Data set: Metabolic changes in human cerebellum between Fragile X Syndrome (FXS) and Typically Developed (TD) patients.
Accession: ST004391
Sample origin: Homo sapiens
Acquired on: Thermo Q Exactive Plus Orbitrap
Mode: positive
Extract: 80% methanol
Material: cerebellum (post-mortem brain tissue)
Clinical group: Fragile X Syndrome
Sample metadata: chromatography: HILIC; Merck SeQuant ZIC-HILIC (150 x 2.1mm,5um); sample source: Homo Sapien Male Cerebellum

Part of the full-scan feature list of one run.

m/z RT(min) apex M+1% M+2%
88.076 5.46 5.2e6 - -
239.102 5.46 5.8e5 14 -
104.071 5.46 5.7e5 - -
90.092 5.46 4.4e5 - -
130.159 5.48 1.1e6 - -
271.074 5.51 5.0e5 14 -
76.076 5.53 5.5e5 - -
115.123 5.56 1.0e6 - -
186.112 5.56 9.5e5 10 -
204.123 5.58 3.6e7 10 1
219.097 5.58 6.2e6 9 1
138.049 5.58 1.8e6 3 -
156.991 5.58 9.6e5 - -
130.050 5.58 7.3e5 8 -
264.155 5.58 5.6e5 12 -
92.037 5.58 4.8e5 - -
184.060 5.58 3.5e5 9 -
138.043 5.63 5.5e5 8 -
357.188 5.63 4.9e5 15 -
129.102 5.63 4.0e5 - -
241.079 5.63 3.7e5 - -
314.146 5.65 2.0e6 13 2
302.218 5.65 5.9e5 12 -
141.066 5.65 4.5e5 - -
537.169 5.65 3.1e5 25 -
137.046 5.68 4.0e7 6 -
269.088 5.68 1.2e7 11 1
132.102 5.68 1.1e7 - -
88.076 5.68 4.8e6 5 -
113.108 5.68 4.2e6 - -
291.070 5.68 3.4e6 11 2
559.151 5.68 1.5e6 23 6
390.162 5.68 7.1e5 18 -
133.032 5.68 6.6e5 - -
171.149 5.70 3.5e6 - -
307.044 5.70 3.1e6 10 7
171.113 5.70 1.5e6 - -
575.124 5.70 4.3e5 22 9
123.055 5.70 3.8e5 - -
74.097 5.73 6.4e6 - -
175.071 5.73 3.1e6 7 -
443.152 5.73 6.0e5 20 -
118.086 5.75 5.6e6 5 -
232.129 5.77 3.5e5 12 -
150.058 5.80 1.3e7 6 5
133.032 5.80 3.4e6 5 5
247.092 5.80 3.3e6 10 2
104.053 5.80 8.8e5 5 5
205.097 5.85 4.4e6 12 -
188.071 5.85 3.4e6 12 -
158.096 5.85 4.4e5 - -
248.149 5.87 1.7e6 13 -
161.092 5.87 1.0e6 - -
95.061 5.87 3.8e5 - -
74.097 5.90 6.3e6 - -
90.092 5.90 4.5e5 - -
104.107 5.90 4.0e5 - -
130.159 5.92 1.4e6 - -
88.076 5.94 4.8e6 - -
189.087 5.94 8.4e5 9 -
111.092 5.94 5.4e5 - -
156.991 5.97 1.1e6 - -
194.048 5.97 3.5e5 - -
161.092 5.99 1.5e6 7 -
100.051 5.99 7.1e5 3 -
112.051 5.99 5.5e5 - -
92.037 6.04 3.9e5 - -
74.097 6.07 6.1e6 - -
130.159 6.07 1.1e6 - -
246.108 6.07 6.3e5 9 -
204.087 6.12 6.5e5 9 -
112.051 6.14 2.1e6 4 -
244.093 6.14 1.5e6 9 -
111.092 6.14 5.0e5 - -
222.097 6.14 3.5e5 9 -
322.187 6.14 3.2e5 16 -
282.120 6.16 1.4e6 11 -
152.057 6.16 6.1e5 - -
266.075 6.16 3.0e5 9 -
90.092 6.19 4.5e5 - -
144.982 6.21 3.0e5 - -
74.097 6.24 6.5e6 - -
157.061 6.26 6.3e5 7 -
294.181 6.26 3.1e5 - -
156.991 6.31 1.3e6 - -
152.057 6.33 6.5e6 6 -
88.076 6.33 5.0e6 - -
191.103 6.33 7.9e5 7 -
276.196 6.33 6.8e5 - -
174.039 6.33 5.4e5 - -
90.092 6.33 4.7e5 - -
190.013 6.33 3.9e5 - -
111.092 6.38 5.6e5 - -
74.097 6.41 6.6e6 - -
187.108 6.41 6.1e6 8 -
130.159 6.41 1.1e6 - -
104.071 6.41 7.7e5 - -
227.114 6.41 3.8e5 10 -
246.145 6.41 3.4e5 11 -
156.991 6.43 1.4e6 - -
203.139 6.43 1.1e6 11 -
373.160 6.46 6.8e5 17 -
171.113 6.48 1.4e6 - -
74.097 6.51 6.9e6 - -
88.076 6.51 5.0e6 - -
122.081 6.51 4.6e6 - -
113.108 6.51 4.2e6 - -
118.086 6.53 1.1e7 5 -
72.081 6.53 3.2e6 5 -
288.203 6.53 2.2e6 13 1
170.092 6.53 2.1e6 8 -
92.037 6.55 3.5e5 - -
217.118 6.60 1.3e6 10 -
171.113 6.60 1.2e6 - -
90.092 6.60 5.7e5 6 -
246.108 6.63 6.5e5 10 -
322.055 6.63 4.1e5 15 -
284.099 6.65 2.2e6 11 -
260.197 6.65 1.1e6 - -
306.081 6.65 4.4e5 15 -
74.097 6.68 6.9e6 - -
310.176 6.68 4.7e5 18 -
156.991 6.72 1.4e6 - -
171.149 6.75 3.7e6 - -
136.076 6.77 5.0e5 - -
116.071 6.80 6.4e7 0 -
117.074 6.80 3.7e6 2 -
70.066 6.80 1.8e6 7 -
203.139 6.80 1.2e6 10 -
146.092 6.80 7.5e5 7 -
95.061 6.80 3.3e5 - -
261.101 6.80 3.3e5 9 -
74.097 6.82 7.6e6 - -
247.129 6.82 4.7e5 - -
189.123 6.85 1.8e6 9 -
250.051 6.85 1.3e6 7 8
198.089 6.85 4.6e5 8 -
83.061 6.85 3.6e5 - -
163.054 6.85 3.4e5 - -
182.081 6.87 8.6e6 10 -
165.055 6.87 1.7e6 9 -
136.076 6.87 1.5e6 10 -
123.044 6.87 4.9e5 8 -
241.155 6.89 4.8e5 12 -
273.108 6.92 3.9e5 9 -
261.144 6.94 1.0e6 13 -
92.037 6.94 4.3e5 7 -
240.095 6.94 3.3e5 12 -
162.112 6.99 1.5e6 - -
218.113 6.99 1.5e6 8 -
177.087 6.99 5.1e5 6 -
290.160 6.99 3.1e5 15 -
74.097 7.04 8.8e6 5 -
113.108 7.04 5.9e6 7 -
88.076 7.04 5.5e6 - -
111.092 7.04 2.5e6 6 -
171.113 7.04 2.1e6 - -
229.155 7.04 1.7e6 13 -
100.112 7.04 1.4e6 7 -
213.098 7.04 1.3e6 - -
139.123 7.04 1.2e6 8 -
130.159 7.04 1.1e6 - -
72.081 7.04 1.1e6 - -
167.154 7.04 1.0e6 - -
204.123 7.04 1.0e6 - -
145.170 7.04 1.0e6 - -
186.197 7.04 7.8e5 - -
104.071 7.04 7.7e5 - -
115.123 7.04 7.6e5 - -
132.102 7.04 7.3e5 - -
158.165 7.04 6.5e5 - -
129.102 7.04 6.4e5 7 -
184.181 7.04 6.4e5 - -
90.092 7.04 6.0e5 - -
117.139 7.04 5.8e5 - -
155.154 7.04 5.5e5 8 -
104.107 7.04 5.5e5 - -
114.092 7.04 4.8e5 - -
276.144 7.04 4.7e5 17 -
95.061 7.04 4.6e5 - -
141.139 7.04 4.1e5 - -
118.123 7.04 3.9e5 - -
182.104 7.04 3.9e5 - -
89.108 7.04 3.9e5 - -
159.149 7.04 3.2e5 - -
156.150 7.04 3.1e5 - -
74.097 7.11 7.5e6 - -
156.991 7.11 1.7e6 - -
162.112 7.14 7.6e7 8 1
74.097 7.14 7.2e6 - -
146.118 7.14 1.3e6 - -
162.107 7.19 5.9e5 18 -
162.105 7.19 5.7e5 - -
162.120 7.19 4.8e5 - -
115.964 7.19 3.2e5 - -
163.110 7.19 3.2e5 - -
171.149 7.21 3.5e6 - -
113.108 7.21 3.5e6 - -
385.129 7.21 7.0e5 15 -
248.124 7.21 5.3e5 10 -
